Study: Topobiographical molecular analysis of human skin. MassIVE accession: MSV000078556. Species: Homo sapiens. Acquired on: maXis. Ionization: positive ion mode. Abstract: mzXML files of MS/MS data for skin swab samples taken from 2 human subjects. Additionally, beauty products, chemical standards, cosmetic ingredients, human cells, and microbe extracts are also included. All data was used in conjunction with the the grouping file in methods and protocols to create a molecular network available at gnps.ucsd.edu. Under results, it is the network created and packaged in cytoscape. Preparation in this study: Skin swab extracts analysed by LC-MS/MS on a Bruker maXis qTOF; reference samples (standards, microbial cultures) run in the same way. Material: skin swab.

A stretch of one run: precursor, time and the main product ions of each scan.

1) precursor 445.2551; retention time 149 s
strong (>30%): 265.1436
medium (5-30%): 247.1324 266.1463
weak (<5%): 105.0693 131.0835 193.0849 217.1214 235.1328 248.1340 267.1487

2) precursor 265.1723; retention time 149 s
strong (>30%): 105.0670 111.0438 129.0691 147.0810 159.0785 187.1123 189.0878 193.0855 229.1245 247.1323

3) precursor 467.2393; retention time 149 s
strong (>30%): 176.0779 247.0829 265.1338 281.1341 294.0871 295.0801 295.1108 312.1365 350.0227 356.1495

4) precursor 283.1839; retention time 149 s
strong (>30%): 265.1414 281.1350
medium (5-30%): 103.0545 195.1823 209.0760 215.0983 220.9903 238.1889 242.0816 251.0892

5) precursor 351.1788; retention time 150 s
strong (>30%): 107.0503 119.0859 167.0731 193.0602 215.1070 249.1184 287.0717 331.9466 334.1817 349.1918

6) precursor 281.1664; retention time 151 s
strong (>30%): 129.0787 139.0493 173.1250 204.0071 205.0876 238.1366 262.1132 264.1654 265.1406 279.1262

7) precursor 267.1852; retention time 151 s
strong (>30%): 133.0251 142.0592 151.1138 193.1376 209.1141 218.0738 248.1213 249.1100 250.0749 265.1432

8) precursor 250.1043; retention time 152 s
strong (>30%): 98.9776 107.0482 153.0926 184.0551 193.0616 201.0042
medium (5-30%): 128.0191 128.9905 159.0008 175.0293

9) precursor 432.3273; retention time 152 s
strong (>30%): 415.2541
medium (5-30%): 133.0856 177.1118 221.1368 327.1987 371.2273 416.2575
weak (<5%): 265.1635 309.1916 417.2594

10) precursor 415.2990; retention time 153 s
strong (>30%): 133.0867 177.1110 221.1382
medium (5-30%): 134.0878 178.1160 222.1396 266.1635 309.1925 327.1986 371.2261

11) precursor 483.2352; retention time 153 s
strong (>30%): 137.0593 297.1109 315.1214
medium (5-30%): 145.0655 221.0573 225.1083 269.0778 281.1374 285.1142 316.1222

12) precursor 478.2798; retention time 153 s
strong (>30%): 137.0594 297.1125 315.1226
medium (5-30%): 122.0367 133.0501 138.0593 194.0733 251.0654 277.1193 421.1673

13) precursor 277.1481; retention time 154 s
strong (>30%): 120.0809 166.0847 231.1120
medium (5-30%): 103.0536 105.0316 121.0834 131.0854 132.1041 137.0527 144.0877

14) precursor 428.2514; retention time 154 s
strong (>30%): 104.1072 105.1111 124.9965 184.0721 186.1126 226.1036 227.0990 410.1935 415.2544
medium (5-30%): 103.0383

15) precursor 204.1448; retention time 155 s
strong (>30%): 158.1163
medium (5-30%): 111.0803 132.1008 143.1058 159.1209 168.0767 171.0644 175.0082 187.1230 202.1824

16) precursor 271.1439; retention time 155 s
strong (>30%): 116.0634 126.0539 153.0680 162.0487 165.0720 173.0516 173.1353 201.0919 202.1042 203.1191

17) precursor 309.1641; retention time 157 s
strong (>30%): 121.0268 156.0766 191.1561 192.1084 206.0882 247.0265 248.1713 288.1202 307.1096 307.1492

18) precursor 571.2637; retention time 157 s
strong (>30%): 181.0483
medium (5-30%): 153.0523 241.0693 253.1019 309.1350 315.1292 319.1173 337.1037 338.1064 343.1006

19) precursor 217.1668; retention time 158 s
strong (>30%): 93.0698 107.0860 125.0957 128.0648 138.0430 140.0474 183.1048 199.0996 215.0631 215.1249

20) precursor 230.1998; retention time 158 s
strong (>30%): 184.1687
medium (5-30%): 95.0481 142.0687 177.0790 183.0955 185.1733 199.0958 215.1323 228.1584
weak (<5%): 102.0517

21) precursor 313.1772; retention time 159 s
strong (>30%): 105.0322 149.0594
medium (5-30%): 106.0344 139.0774 150.0639 209.1189 216.0992 225.0983 277.1265 279.1389

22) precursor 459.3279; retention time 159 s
strong (>30%): 133.0851 177.1110
medium (5-30%): 131.0699 175.0978 221.1411 222.1453 225.1104 265.1636 283.1725 415.2573

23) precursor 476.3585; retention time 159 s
strong (>30%): 459.2800
medium (5-30%): 133.0857 177.1114 221.1384 265.1659 460.2841
weak (<5%): 371.2297 391.1189 415.2547 441.2736

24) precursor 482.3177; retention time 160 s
strong (>30%): 135.0784 147.0453 187.0786 267.1587 320.1076 321.1098 379.1683 391.1035 403.6508 470.7216

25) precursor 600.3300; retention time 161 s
strong (>30%): 249.1126 267.1206
medium (5-30%): 159.0795 187.0748 204.0775 237.1098 250.1172 251.1273 283.1137 343.1022

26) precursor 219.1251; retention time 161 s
strong (>30%): 173.0797 189.0902 217.1061
medium (5-30%): 111.0447 128.0611 155.0701 157.0628 174.0684 175.0731 201.0925

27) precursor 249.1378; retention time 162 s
strong (>30%): 115.0545 121.1012 128.0609 139.0556 141.0694 141.0917 157.1013 159.0785 187.0759 213.1112

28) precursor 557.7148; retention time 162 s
strong (>30%): 181.0495 199.0616 343.1004
medium (5-30%): 132.0993 182.0509 217.0826 281.1335 337.1017 346.0982 372.1907

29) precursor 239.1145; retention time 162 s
strong (>30%): 105.0698 115.0525 151.0381 163.0741 205.1206 219.0658 219.0967 220.1056 237.1066 237.1506

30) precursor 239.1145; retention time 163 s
strong (>30%): 105.0345 155.0584 165.0914 181.0844 189.0896 219.0996 237.1453
medium (5-30%): 163.0710 163.1109 199.1406

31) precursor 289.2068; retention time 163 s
strong (>30%): 129.0639 130.0492 147.0766
medium (5-30%): 125.0957 131.0535 158.9965 160.1331 202.1062 254.1383 271.1647

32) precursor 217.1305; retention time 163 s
strong (>30%): 111.0434 128.0604 129.0673 131.0849 155.0685 159.0796 173.0795 186.0651 189.0907 201.0916

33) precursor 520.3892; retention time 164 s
strong (>30%): 503.3050
medium (5-30%): 133.0851 177.1121 219.1029 221.1389 265.1622 309.1873 459.2796 504.3058 505.3129

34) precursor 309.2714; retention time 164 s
strong (>30%): 125.1057 142.1320 181.0457 184.1561 209.1505 226.1751 251.1740 300.7240 301.2211 307.1446

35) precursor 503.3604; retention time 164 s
strong (>30%): 133.0856 177.1127 221.1379
medium (5-30%): 129.1022 134.0895 239.1492 265.1657 309.1931 415.2499 459.2841

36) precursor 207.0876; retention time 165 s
strong (>30%): 119.0482 147.0443 175.0389
medium (5-30%): 107.0479 129.0319 148.0461 157.0384 176.0409 192.0400 193.0436

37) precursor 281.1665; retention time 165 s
strong (>30%): 169.0567 279.1311
medium (5-30%): 139.0410 151.0458 152.0313 165.0912 201.1292 207.0620 247.1286 251.1226

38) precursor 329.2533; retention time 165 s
strong (>30%): 149.0577
medium (5-30%): 105.0326 123.0797 155.1065 165.0694 175.1196 299.0410 311.2025 312.1866 327.2155

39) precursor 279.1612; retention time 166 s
strong (>30%): 169.0578
medium (5-30%): 95.0830 152.0303 203.0256 219.0790 237.0971 258.0819 261.1266 262.1032 276.1584

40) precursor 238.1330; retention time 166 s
strong (>30%): 120.0795 192.0995
medium (5-30%): 104.0538 107.0574 121.0814 166.0864 191.0694 193.1082 219.0613 219.1032

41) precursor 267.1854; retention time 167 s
strong (>30%): 265.1050 265.1415
medium (5-30%): 105.0703 125.0580 187.1124 189.1313 220.1648 224.9832 248.1557 249.1122

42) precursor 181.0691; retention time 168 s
strong (>30%): 110.0360 123.0072 125.0565 153.0543 155.1051 171.0640
medium (5-30%): 108.0204 137.0938 155.0693 160.0781

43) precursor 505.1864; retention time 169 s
strong (>30%): 181.0489 265.1414 432.0996
medium (5-30%): 183.0549 260.1261 266.0889 273.0275 487.1242 502.1237 503.1288

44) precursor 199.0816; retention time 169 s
strong (>30%): 140.0461 155.0678
medium (5-30%): 97.0282 123.0436 125.0216 167.0324 173.1149 179.1034 181.0484 197.0119

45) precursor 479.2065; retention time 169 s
strong (>30%): 181.0489
medium (5-30%): 138.0299 153.0552 182.0518 187.0713 199.0579 231.0617 283.1541 325.0918 343.0992

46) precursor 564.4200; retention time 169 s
strong (>30%): 547.3326 548.3357
medium (5-30%): 133.0852 177.1117 221.1381 265.1661 327.1985 337.1050 441.2715 549.3381

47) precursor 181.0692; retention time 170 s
strong (>30%): 95.9749 123.0408 127.0828 132.0477 153.0523 159.0685 162.0563 165.0899 171.0612 179.0742

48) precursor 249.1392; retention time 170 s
strong (>30%): 116.0618 141.0685 142.0708 157.0650 159.0787 161.0953 187.0734 189.0889 204.0751 231.1011

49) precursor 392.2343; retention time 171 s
strong (>30%): 260.1503
medium (5-30%): 160.0610 172.0610 186.0767 188.0565 189.0620 193.0685 219.1030 261.1501 373.1218

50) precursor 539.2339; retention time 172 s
strong (>30%): 181.0503 337.1044
medium (5-30%): 197.0800 199.0615 227.0997 281.1331 325.0938 343.1028 376.1492 537.2687

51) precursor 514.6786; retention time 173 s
strong (>30%): 129.0996 267.1561 268.1598
medium (5-30%): 143.1190 151.0366 171.1110 181.0463 247.1290 269.1635 271.0942

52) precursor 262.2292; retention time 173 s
strong (>30%): 182.1058 209.1498 227.1627
medium (5-30%): 111.0090 127.1110 154.0734 191.1425 225.1455 228.1663 233.0676

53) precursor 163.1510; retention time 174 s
strong (>30%): 107.0701
medium (5-30%): 101.0960 105.0340 108.0732
weak (<5%): 89.0575 102.0965 103.0519 131.0491 145.0192 145.1238

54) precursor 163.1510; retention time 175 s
strong (>30%): 107.0698
medium (5-30%): 89.0596 101.0955 105.0328 108.0731 123.0817 128.0580 135.0800 145.0160
weak (<5%): 100.9911

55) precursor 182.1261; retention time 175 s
strong (>30%): 163.1328
medium (5-30%): 107.0700 164.1348
weak (<5%): 105.0703 113.0274 129.0246 131.0364 132.0637 141.9581 154.0722

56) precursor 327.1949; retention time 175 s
strong (>30%): 137.0589 163.0753 163.1329
medium (5-30%): 107.0698 122.0357 133.0636 147.0454 164.1340 295.1310 325.1996

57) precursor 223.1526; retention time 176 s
strong (>30%): 163.1314 185.1104 214.1216
medium (5-30%): 165.1282 188.0781 190.1101 201.0774 201.1771 203.0539 215.1242

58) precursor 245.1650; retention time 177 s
strong (>30%): 125.0956 171.1014 189.1112 227.1274
medium (5-30%): 107.0845 135.0808 143.1045 153.0909 172.1033 228.1310

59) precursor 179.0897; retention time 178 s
strong (>30%): 107.0702 119.0489 147.0430 161.0586 163.1326
medium (5-30%): 101.0985 118.0396 133.0631 135.0414 146.0354

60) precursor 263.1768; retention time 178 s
strong (>30%): 125.0956 171.1017 189.1118 209.1545 227.1270 245.1370
medium (5-30%): 153.0905 182.1042 227.1640 228.1308

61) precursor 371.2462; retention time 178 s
strong (>30%): 133.1011 137.0956 191.1431 209.1537
medium (5-30%): 107.0867 134.1042 135.0806 149.1319 192.1454 369.2209

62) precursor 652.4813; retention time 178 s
strong (>30%): 177.1111 337.1040 338.1059 635.3869 636.3898
medium (5-30%): 221.1366 309.1717 351.2198 367.2037 369.2281

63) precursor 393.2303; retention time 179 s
strong (>30%): 108.0813 131.0877 141.0529 203.1135 210.0919 221.0818 263.0751 264.1377 390.3806 391.1784

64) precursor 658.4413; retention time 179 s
strong (>30%): 105.0704 110.0705 195.0589 271.0986 282.0376 343.1766 534.3168 557.0917 562.6570 650.3925

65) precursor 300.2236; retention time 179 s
strong (>30%): 282.1808
medium (5-30%): 139.1097 158.0927 183.1020 209.1127 245.0711 254.1824 257.2464 267.1559 268.1671

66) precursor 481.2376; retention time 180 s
strong (>30%): 137.0592
medium (5-30%): 122.0353 138.0634 222.0676 265.0853 285.1119 286.1152 297.1107 421.1646 433.1635

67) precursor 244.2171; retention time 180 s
strong (>30%): 198.1846
medium (5-30%): 109.1006 113.1370 133.1035 165.8572 179.1101 183.0989 199.1856 207.1369 209.0758

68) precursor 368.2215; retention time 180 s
strong (>30%): 236.1389 237.1432 366.1366
medium (5-30%): 121.0618 137.0948 148.0497 185.1117 191.0709 218.1253 366.1864

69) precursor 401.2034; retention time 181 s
strong (>30%): 167.0696 217.0855 247.0962 330.1101 331.1163 351.1225 383.1483
medium (5-30%): 205.0854 339.1214 384.1508

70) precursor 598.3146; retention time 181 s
strong (>30%): 205.0852 235.0967 265.1059 401.1591
medium (5-30%): 145.0634 167.0694 173.0601 190.0612 217.0876 266.1094

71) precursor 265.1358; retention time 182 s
strong (>30%): 173.0592 190.0632 205.0859 209.1185 217.0866
medium (5-30%): 115.0538 145.0637 203.0690 206.0888 235.0953

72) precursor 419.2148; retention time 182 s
strong (>30%): 115.0541 145.0645 167.0691 173.0587 205.0857 206.0879 217.0859 235.0956
medium (5-30%): 265.1059 383.1491

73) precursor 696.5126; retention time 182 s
strong (>30%): 181.0524 265.1008 509.2079 679.4077 680.4136 681.4309
medium (5-30%): 309.1880 347.1493 383.2042 435.9195

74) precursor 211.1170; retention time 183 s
strong (>30%): 107.0856 123.0805 133.1026 135.1178 149.0570 149.1285 165.0932 173.1310 177.0518 209.1523

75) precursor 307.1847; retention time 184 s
strong (>30%): 107.0894 109.0654 129.0809 215.1040 249.0713 252.1636 261.0924 265.0912 285.0641 305.1389

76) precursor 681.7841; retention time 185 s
strong (>30%): 337.1058 365.1350 366.1406
medium (5-30%): 229.1326 243.0968 307.1506 309.1667 338.1078 366.1948 395.2034

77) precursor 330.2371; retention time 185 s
strong (>30%): 105.0332 149.0594 155.1061 313.1733
medium (5-30%): 109.1007 150.0616 156.1081 159.0751 255.1053 295.1660

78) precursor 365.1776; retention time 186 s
strong (>30%): 102.0669 105.0358 133.0871 243.1006 244.1260 267.3036 307.1527 309.1664 363.1457 363.1782

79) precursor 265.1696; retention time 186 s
strong (>30%): 209.1168 229.1440 249.1476
medium (5-30%): 105.0704 137.0986 149.0946 173.1166 190.1350 207.1359 210.1147

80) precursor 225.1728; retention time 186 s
strong (>30%): 207.1391
medium (5-30%): 109.0997 125.0626 137.0963 149.0953 173.1295 189.1281 191.0710 208.1432 209.1533

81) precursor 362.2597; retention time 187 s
strong (>30%): 105.0335 163.0759 164.0769
medium (5-30%): 167.0671 199.1240 262.1172 271.0875 309.2104 326.2274 345.1336

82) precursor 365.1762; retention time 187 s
strong (>30%): 99.0454 106.0366 117.0680 164.0799 168.0736 327.2272 329.1884 363.0942 363.1445 363.1931

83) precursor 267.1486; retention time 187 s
strong (>30%): 209.1162 249.1474 265.1388
medium (5-30%): 128.0612 167.1079 174.8401 189.1259 217.0914 231.1396 251.1234

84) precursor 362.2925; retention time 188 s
strong (>30%): 105.0333 163.0748
medium (5-30%): 164.0764 167.0731 233.1926 249.1058 273.1175 308.2190 326.2366 329.1009

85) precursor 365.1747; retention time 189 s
strong (>30%): 123.0055 123.0430 130.0427 150.0648 152.0293 244.1352 248.1397 343.1344 363.1413 363.1787

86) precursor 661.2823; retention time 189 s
strong (>30%): 181.0488 343.0998
medium (5-30%): 151.0369 177.0550 199.0569 301.1041 319.1165 351.1356 351.1725 395.1877

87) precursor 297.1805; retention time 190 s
strong (>30%): 107.0481 133.0646
medium (5-30%): 97.9720 103.0555 105.0678 115.0522 134.0694 177.0921 191.1059 282.1855

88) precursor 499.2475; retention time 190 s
strong (>30%): 140.0475 181.0498 185.1171 209.1219 315.0728 331.1196 337.1046 496.1818 496.6891 497.2719

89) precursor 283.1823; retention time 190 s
strong (>30%): 139.0564 141.0705 153.0698 165.0702 181.0646 211.0970 253.0831 254.0885 263.1300 281.1744

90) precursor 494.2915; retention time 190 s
strong (>30%): 107.0485 133.0647 297.1461 298.1558 315.1584
medium (5-30%): 105.0691 108.0522 149.0598 151.0377 191.1067

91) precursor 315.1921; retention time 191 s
strong (>30%): 149.0592
medium (5-30%): 105.0336 107.0500 108.0539 133.0644 150.0622 281.1674 295.1268 296.1346 298.2128

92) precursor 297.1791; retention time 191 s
strong (>30%): 137.0562 282.1797
medium (5-30%): 105.0745 107.0536 112.0848 133.0650 163.0755 177.0906 237.0952 238.0927

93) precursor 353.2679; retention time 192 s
strong (>30%): 351.1771 351.2134
medium (5-30%): 109.0674 145.0632 153.0951 201.1659 215.1477 245.0929 335.1577 351.1344

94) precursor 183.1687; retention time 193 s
strong (>30%): 153.0564 156.1386 181.0496
medium (5-30%): 109.0653 110.0363 123.0474 126.0204 138.0332 155.0868 157.1410

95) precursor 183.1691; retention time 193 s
strong (>30%): 156.1372 157.1423 181.0493
medium (5-30%): 101.0460 123.0143 125.0581 137.0973 153.0560 154.0634 171.0654

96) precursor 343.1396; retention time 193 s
strong (>30%): 105.0328 150.9844 163.0752 265.0158 283.0264
medium (5-30%): 149.0593 164.0781 181.0486 238.0585 325.0908

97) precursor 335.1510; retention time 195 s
strong (>30%): 230.0697
medium (5-30%): 149.0594 150.0598 232.0655 285.0620 333.1649
weak (<5%): 160.9911 207.0513 249.0414 301.2044

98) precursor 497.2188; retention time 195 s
strong (>30%): 151.0388
medium (5-30%): 152.0415 153.0540 169.0491 185.0806 295.0809 313.0923
weak (<5%): 125.0582 186.0841 279.1382

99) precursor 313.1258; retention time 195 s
strong (>30%): 149.0591
medium (5-30%): 105.0322 151.0380 169.0482 217.1268 278.1349 279.1391 295.0783 297.1442 311.1862

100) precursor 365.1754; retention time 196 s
strong (>30%): 100.9921 156.0938 184.1355 243.0984 243.1300 251.1278 278.1448 309.1606 363.1248 363.1750
